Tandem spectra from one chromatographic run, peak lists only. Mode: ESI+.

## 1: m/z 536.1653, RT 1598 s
519.1350 -- 22
503.1078 -- 192
415.0371 -- 260
359.0277 -- 97
299.0620 -- 999
281.0502 -- 144
239.0952 -- 65
223.0643 -- 63
167.0551 -- 138
149.0453 -- 63

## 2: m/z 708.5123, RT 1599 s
704.2477 -- 27
663.4536 -- 999
607.3918 -- 682
551.3289 -- 184
430.9558 -- 28
386.4523 -- 25
305.0739 -- 24
194.9978 -- 24
184.0734 -- 210
158.0707 -- 22
127.8914 -- 23
115.1493 -- 21

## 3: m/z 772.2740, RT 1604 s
723.8855 -- 86
369.1222 -- 615
313.1161 -- 98
299.0608 -- 206
295.1038 -- 829
239.0952 -- 999
225.0444 -- 100
221.0839 -- 454
184.0735 -- 226
167.0556 -- 89
164.0912 -- 69
139.0508 -- 54
89.1027 -- 48
70.9923 -- 913

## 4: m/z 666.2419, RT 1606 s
654.2937 -- 66
630.2667 -- 737
572.3066 -- 999
556.2271 -- 65
554.3368 -- 97
550.3259 -- 331
544.1558 -- 62
377.1454 -- 76
242.8320 -- 63
219.7909 -- 55
171.9967 -- 56
52.0159 -- 55

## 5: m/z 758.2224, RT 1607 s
723.8813 -- 107
700.3261 -- 64
574.8167 -- 63
503.1088 -- 448
429.0869 -- 566
415.0357 -- 247
377.6513 -- 49
359.0295 -- 270
355.0709 -- 498
299.0619 -- 999
295.1035 -- 66
281.0524 -- 110
239.0955 -- 198
225.0429 -- 67
184.0739 -- 235
167.0554 -- 106
70.9871 -- 238
70.9827 -- 487
58.0660 -- 92

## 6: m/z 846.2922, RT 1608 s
723.8854 -- 49
369.1236 -- 563
313.1136 -- 51
299.0625 -- 192
295.1032 -- 651
270.7493 -- 41
239.0950 -- 999
225.0440 -- 252
221.0842 -- 372
184.0733 -- 944
167.0562 -- 140
149.0453 -- 60
128.8935 -- 46
84.9901 -- 31

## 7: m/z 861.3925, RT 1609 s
825.4143 -- 380
767.4580 -- 999
745.4764 -- 559
702.8908 -- 29
467.4410 -- 24
456.2285 -- 28
393.8664 -- 24
381.9454 -- 25
326.2243 -- 28
184.0736 -- 95
84.0043 -- 21
71.9413 -- 68
71.9372 -- 63

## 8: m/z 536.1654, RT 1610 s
519.1417 -- 61
503.1078 -- 243
415.0365 -- 333
359.0273 -- 103
299.0619 -- 999
281.0509 -- 161
239.0957 -- 93
223.0647 -- 26
221.0853 -- 24
167.0557 -- 145
149.0454 -- 68
70.9741 -- 209

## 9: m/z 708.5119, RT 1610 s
663.4532 -- 999
663.3486 -- 33
607.3911 -- 682
551.3268 -- 213
507.1120 -- 22
495.2565 -- 39
488.2989 -- 25
457.1983 -- 26
244.1640 -- 22
184.0733 -- 223
71.0489 -- 266
71.0455 -- 45

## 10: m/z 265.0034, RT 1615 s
265.0037 -- 999
256.0034 -- 639
241.9888 -- 212
186.8563 -- 38
175.9222 -- 46
132.8627 -- 43
72.0190 -- 261

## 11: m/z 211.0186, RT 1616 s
211.0189 -- 999
173.0032 -- 645
104.7018 -- 33
71.4024 -- 300

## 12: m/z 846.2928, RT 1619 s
724.1288 -- 54
441.7595 -- 55
369.1213 -- 601
355.0688 -- 77
351.2168 -- 57
332.3429 -- 47
313.1158 -- 182
299.0621 -- 380
295.1036 -- 740
239.1180 -- 58
239.0950 -- 999
229.9044 -- 52
225.0424 -- 306
221.0847 -- 398
197.2017 -- 44
194.9580 -- 46
184.0735 -- 966
167.0555 -- 102
149.0456 -- 45
110.0426 -- 39

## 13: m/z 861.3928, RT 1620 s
826.0412 -- 30
825.4163 -- 342
782.5164 -- 30
767.4576 -- 999
745.4763 -- 495
723.9705 -- 59
184.0744 -- 163
156.8372 -- 24
143.9668 -- 24

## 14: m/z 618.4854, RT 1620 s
600.4743 -- 374
579.0132 -- 98
572.3060 -- 355
520.5047 -- 95
515.5328 -- 101
502.4984 -- 333
492.3663 -- 92
264.2695 -- 999
245.0038 -- 81
169.1149 -- 80
138.1465 -- 77
71.9335 -- 370
71.9294 -- 127
55.9728 -- 67
51.0211 -- 53

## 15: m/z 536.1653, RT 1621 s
519.1365 -- 22
503.1079 -- 257
415.0373 -- 314
359.0279 -- 142
299.0618 -- 999
297.0851 -- 25
281.0509 -- 159
239.0955 -- 73
223.0646 -- 53
167.0554 -- 155
149.0452 -- 121

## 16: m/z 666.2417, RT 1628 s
630.2633 -- 480
610.4025 -- 64
572.3069 -- 999
560.7724 -- 61
550.3242 -- 279
549.8136 -- 52
337.1110 -- 59
247.9313 -- 47

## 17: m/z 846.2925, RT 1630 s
723.8475 -- 65
386.7273 -- 37
369.1228 -- 410
355.0704 -- 41
313.1147 -- 141
299.0623 -- 200
295.1036 -- 772
243.1471 -- 40
239.0953 -- 999
225.0434 -- 220
221.0849 -- 360
184.0738 -- 671
167.0560 -- 81
149.0453 -- 38
142.0792 -- 31

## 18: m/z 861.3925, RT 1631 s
825.4178 -- 359
799.4020 -- 33
767.4568 -- 999
745.4774 -- 440
550.0182 -- 30
538.6467 -- 29
427.1149 -- 38
184.0739 -- 160
84.9982 -- 23
74.9363 -- 22
71.9422 -- 120

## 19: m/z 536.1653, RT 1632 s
519.1377 -- 27
503.1080 -- 220
415.0377 -- 326
359.0287 -- 118
299.0620 -- 999
297.0826 -- 30
281.0513 -- 148
280.2643 -- 20
239.0951 -- 73
223.0642 -- 62
184.0733 -- 21
167.0558 -- 124
149.0454 -- 88

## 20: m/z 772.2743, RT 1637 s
761.8270 -- 63
723.9438 -- 91
698.5406 -- 72
552.7222 -- 55
369.1209 -- 453
299.0619 -- 99
295.1035 -- 689
239.0950 -- 999
225.0439 -- 195
221.0838 -- 439
184.0735 -- 199
177.9337 -- 48
167.0556 -- 75
108.0238 -- 55
77.9142 -- 42

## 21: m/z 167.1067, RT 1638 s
149.0241 -- 65
82.9900 -- 999
68.8871 -- 37

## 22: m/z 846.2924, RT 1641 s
723.9248 -- 66
501.3909 -- 41
412.2092 -- 41
370.2343 -- 39
369.1217 -- 530
355.2922 -- 37
355.0707 -- 50
313.1141 -- 72
299.0622 -- 298
295.1032 -- 661
286.8044 -- 36
271.7399 -- 34
239.0951 -- 999
225.0433 -- 221
221.2209 -- 37
221.0847 -- 337
217.7470 -- 34
192.1207 -- 35
191.9031 -- 40
184.0733 -- 986
167.0558 -- 175
149.0452 -- 125
86.9796 -- 36
86.0397 -- 27

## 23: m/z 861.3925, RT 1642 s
825.4180 -- 344
767.4578 -- 999
745.4762 -- 386
716.5739 -- 26
336.9637 -- 26
320.8942 -- 28
309.6952 -- 26
297.2684 -- 21
295.7278 -- 20
279.2939 -- 21
184.0738 -- 151

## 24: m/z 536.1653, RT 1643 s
519.1420 -- 42
503.1063 -- 229
415.0366 -- 284
359.0276 -- 117
299.0618 -- 999
297.0845 -- 21
281.0507 -- 122
239.0961 -- 55
223.0642 -- 23
167.0554 -- 130
149.0456 -- 67

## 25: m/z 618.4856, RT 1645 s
600.4747 -- 270
572.3050 -- 463
520.5071 -- 253
502.4987 -- 269
426.6728 -- 68
405.8269 -- 82
402.7264 -- 64
396.0552 -- 65
264.2695 -- 999
96.1226 -- 57
88.0762 -- 72

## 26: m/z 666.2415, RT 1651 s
630.2659 -- 585
628.4976 -- 70
572.3073 -- 999
553.3380 -- 69
550.3239 -- 278
439.3155 -- 51
248.0055 -- 58
197.7708 -- 44
184.0733 -- 58
161.8692 -- 47
111.9340 -- 45
104.9227 -- 41

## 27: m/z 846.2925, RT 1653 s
723.8820 -- 53
369.1224 -- 516
348.2971 -- 36
313.1133 -- 54
299.0622 -- 266
295.1033 -- 836
239.0951 -- 999
225.0442 -- 193
221.0849 -- 398
215.1624 -- 32
184.0735 -- 976
167.0556 -- 136
149.0454 -- 54

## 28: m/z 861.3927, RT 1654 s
825.4166 -- 421
767.4588 -- 999
745.4760 -- 467
723.1796 -- 36
640.3679 -- 25
309.9499 -- 25
249.9393 -- 35
184.0735 -- 302
64.9400 -- 22

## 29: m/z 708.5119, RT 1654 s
682.9351 -- 20
663.4540 -- 999
649.5243 -- 22
607.3916 -- 866
551.3266 -- 227
495.2672 -- 24
260.1853 -- 21
184.0737 -- 264
71.0696 -- 187

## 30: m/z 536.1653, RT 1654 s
519.1372 -- 34
518.4904 -- 31
503.1089 -- 236
415.0372 -- 347
359.0281 -- 109
299.0619 -- 999
297.0831 -- 27
281.0509 -- 152
239.0944 -- 65
223.0649 -- 30
221.0842 -- 24
184.0732 -- 22
167.0557 -- 144
149.0453 -- 91

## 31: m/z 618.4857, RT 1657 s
600.4728 -- 349
572.3069 -- 630
520.5115 -- 311
502.4985 -- 323
356.7825 -- 54
326.6991 -- 65
264.2683 -- 999
249.2503 -- 50
190.2070 -- 57
184.0735 -- 73
89.8740 -- 49
88.0766 -- 101
79.1129 -- 46

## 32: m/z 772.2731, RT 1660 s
668.7868 -- 65
630.5485 -- 61
435.4918 -- 62
369.1223 -- 672
313.8478 -- 51
313.8118 -- 53
299.0620 -- 287
295.1029 -- 754
262.0488 -- 56
239.0950 -- 999
225.0438 -- 111
221.0847 -- 449
184.0729 -- 362
167.0560 -- 107
149.0444 -- 56
71.9721 -- 47

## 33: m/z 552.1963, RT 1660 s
496.2711 -- 352
489.3513 -- 108
463.6642 -- 90
429.0885 -- 121
371.1021 -- 379
359.8047 -- 83
355.0708 -- 723
352.2464 -- 84
312.9627 -- 83
297.0823 -- 116
242.9656 -- 72
239.0963 -- 116
234.7628 -- 71
223.0639 -- 181
191.2176 -- 84
184.0735 -- 999
72.8958 -- 173

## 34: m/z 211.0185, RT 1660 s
211.0189 -- 999
173.0031 -- 674
133.0158 -- 31
90.0714 -- 30
90.0381 -- 31
90.0194 -- 32

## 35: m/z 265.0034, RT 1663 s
265.0036 -- 999
256.0031 -- 797
241.9881 -- 145
223.9765 -- 34
168.1948 -- 20
153.9783 -- 21
81.0074 -- 24

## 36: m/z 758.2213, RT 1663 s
723.9349 -- 96
596.9415 -- 72
503.1088 -- 217
429.0905 -- 433
415.0375 -- 333
359.0276 -- 104
355.0693 -- 314
354.8000 -- 62
342.9145 -- 58
299.0616 -- 924
281.0517 -- 210
239.0950 -- 199
225.0435 -- 84
221.0849 -- 92
184.0736 -- 999
167.0558 -- 69
139.9263 -- 49
122.9500 -- 59
70.9929 -- 881
58.0661 -- 66

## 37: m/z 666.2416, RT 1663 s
663.9510 -- 59
650.5580 -- 60
630.2660 -- 753
572.3071 -- 999
554.3344 -- 77
550.3239 -- 283
524.0112 -- 62
279.1660 -- 52
184.0734 -- 91
113.0107 -- 47

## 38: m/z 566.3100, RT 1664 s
566.3050 -- 397
562.0377 -- 35
481.8203 -- 203
469.6738 -- 28
286.9696 -- 30
233.8736 -- 28
184.0734 -- 999

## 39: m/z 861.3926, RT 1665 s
825.4195 -- 380
767.4586 -- 999
745.4752 -- 426
717.6398 -- 28
435.4861 -- 29
250.1919 -- 24
235.1577 -- 25
184.0734 -- 559
167.8048 -- 21

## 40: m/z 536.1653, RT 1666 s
519.1399 -- 31
503.1099 -- 221
484.1873 -- 20
415.0367 -- 240
388.4428 -- 24
359.0291 -- 152
344.9789 -- 23
299.0619 -- 999
281.0520 -- 119
280.2655 -- 26
239.0950 -- 63
223.0634 -- 30
184.0743 -- 30
167.0556 -- 123
149.0454 -- 37

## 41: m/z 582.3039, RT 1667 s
582.3104 -- 242
449.4412 -- 40
378.8900 -- 42
372.9685 -- 36
320.9405 -- 32
293.2948 -- 31
198.2086 -- 37
184.0734 -- 999
126.8995 -- 32
121.1029 -- 30

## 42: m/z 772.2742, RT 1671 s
723.8402 -- 78
379.0359 -- 56
369.1232 -- 363
327.3976 -- 53
313.1142 -- 60
299.0619 -- 191
295.1034 -- 573
239.0951 -- 999
225.0436 -- 188
221.0850 -- 196
220.8209 -- 45
185.0780 -- 54
184.0735 -- 679
167.0564 -- 67
164.9414 -- 43
84.9883 -- 47

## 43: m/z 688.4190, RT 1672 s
688.4212 -- 213
630.2637 -- 53
572.3071 -- 300
526.2310 -- 32
431.0902 -- 33
410.1462 -- 38
364.7258 -- 33
248.0456 -- 31
184.0734 -- 999
133.0869 -- 34
72.9053 -- 34
72.9021 -- 39

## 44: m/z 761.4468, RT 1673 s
761.4507 -- 586
723.7964 -- 74
603.5336 -- 72
544.4930 -- 52
521.5696 -- 58
486.2780 -- 59
373.1634 -- 58
273.6980 -- 53
199.0952 -- 49
185.0771 -- 60
184.0736 -- 999
118.1227 -- 37
79.8745 -- 43

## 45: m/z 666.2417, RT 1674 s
630.2648 -- 726
618.7274 -- 51
605.0696 -- 59
572.3061 -- 999
550.3248 -- 416
274.7451 -- 43
184.0735 -- 376
109.1034 -- 39
71.0408 -- 423
71.0365 -- 188

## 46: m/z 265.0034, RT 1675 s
265.0034 -- 999
256.0030 -- 705
241.9875 -- 95
237.9930 -- 22
223.9778 -- 17
123.0145 -- 17
113.1427 -- 15
80.9486 -- 25

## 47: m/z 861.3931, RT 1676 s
825.4180 -- 374
799.6577 -- 28
767.4583 -- 999
745.4759 -- 461
723.9114 -- 34
617.4495 -- 28
185.0775 -- 32
184.0735 -- 911
151.8062 -- 23

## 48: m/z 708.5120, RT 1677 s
663.4540 -- 999
607.3903 -- 811
551.3279 -- 234
185.0775 -- 30
184.0735 -- 513

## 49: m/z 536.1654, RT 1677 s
519.1353 -- 26
503.1085 -- 253
415.0367 -- 323
359.0307 -- 72
299.0619 -- 999
281.0509 -- 134
280.2647 -- 23
239.0945 -- 41
223.0644 -- 21
221.0857 -- 20
184.0743 -- 90
167.0555 -- 131
149.0448 -- 42

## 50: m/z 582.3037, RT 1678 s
582.3090 -- 358
475.0085 -- 31
304.8769 -- 28
187.9264 -- 32
184.0735 -- 999
124.0423 -- 25
73.9799 -- 24
71.0559 -- 300

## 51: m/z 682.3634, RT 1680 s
637.3064 -- 999
614.3104 -- 95
588.2788 -- 128
581.2387 -- 167
566.3033 -- 157
291.2216 -- 86
184.0730 -- 548
171.1037 -- 75
150.9104 -- 71
71.9518 -- 75

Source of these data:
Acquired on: Q Exactive
Run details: method: reverse phase LC, Q Exactive, positive mode; run type: standard; material: lipid standard mix
Study: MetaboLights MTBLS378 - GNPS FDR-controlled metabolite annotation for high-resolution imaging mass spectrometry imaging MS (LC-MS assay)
